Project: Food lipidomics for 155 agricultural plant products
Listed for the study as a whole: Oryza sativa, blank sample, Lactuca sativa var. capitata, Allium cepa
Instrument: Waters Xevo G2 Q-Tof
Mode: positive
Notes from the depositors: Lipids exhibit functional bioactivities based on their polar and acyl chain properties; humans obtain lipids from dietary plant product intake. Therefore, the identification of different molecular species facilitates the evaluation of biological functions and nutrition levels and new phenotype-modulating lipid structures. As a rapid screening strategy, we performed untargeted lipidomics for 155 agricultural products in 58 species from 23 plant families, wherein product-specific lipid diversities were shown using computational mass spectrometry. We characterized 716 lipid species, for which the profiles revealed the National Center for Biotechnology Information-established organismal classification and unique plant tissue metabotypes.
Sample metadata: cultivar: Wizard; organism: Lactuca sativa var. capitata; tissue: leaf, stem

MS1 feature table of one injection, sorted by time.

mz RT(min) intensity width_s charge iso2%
886.783 8.24 5.0e2 5 - -
759.573 8.24 4.7e2 10 - -
968.833 8.24 3.3e2 6 - -
834.755 8.26 1.1e3 7 1 -
170.128 8.26 1.1e3 11 - -
538.439 8.26 6.9e2 6 - -
410.383 8.26 5.0e2 8 - -
756.547 8.26 4.9e2 6 - -
682.706 8.26 3.6e2 5 - -
689.487 8.26 3.3e2 6 - -
712.483 8.27 1.3e3 6 - -
764.725 8.29 1.1e3 5 - -
903.747 8.29 8.5e2 5 - -
188.957 8.29 8.2e2 5 - -
704.637 8.29 7.1e2 9 1 -
765.717 8.29 6.3e2 5 - -
992.852 8.29 5.9e2 4 - -
941.861 8.29 5.6e2 6 - -
902.829 8.29 3.2e2 7 - -
494.472 8.31 1.6e3 7 1 -
727.640 8.31 8.6e2 5 - -
814.544 8.31 7.7e2 3 - -
812.535 8.31 7.5e2 3 - -
495.486 8.31 5.3e2 7 - -
672.636 8.32 4.9e2 3 - -
969.848 8.33 3.0e2 2 - -
992.842 8.34 6.5e2 6 1 -
797.737 8.34 5.5e2 5 1 -
901.793 8.34 5.6e2 4 - -
904.743 8.35 4.3e2 3 - -
149.025 8.35 4.9e2 3 - -
338.343 8.35 3.3e2 3 - -
919.706 8.35 3.2e2 8 - -
894.570 8.35 3.0e2 3 - -
966.825 8.36 5.8e2 3 - -
941.847 8.36 3.7e2 3 - -
129.100 8.36 3.2e2 2 - -
893.531 8.36 7.2e2 2 - -
861.780 8.36 5.3e2 4 - -
926.840 8.36 4.9e2 10 - -
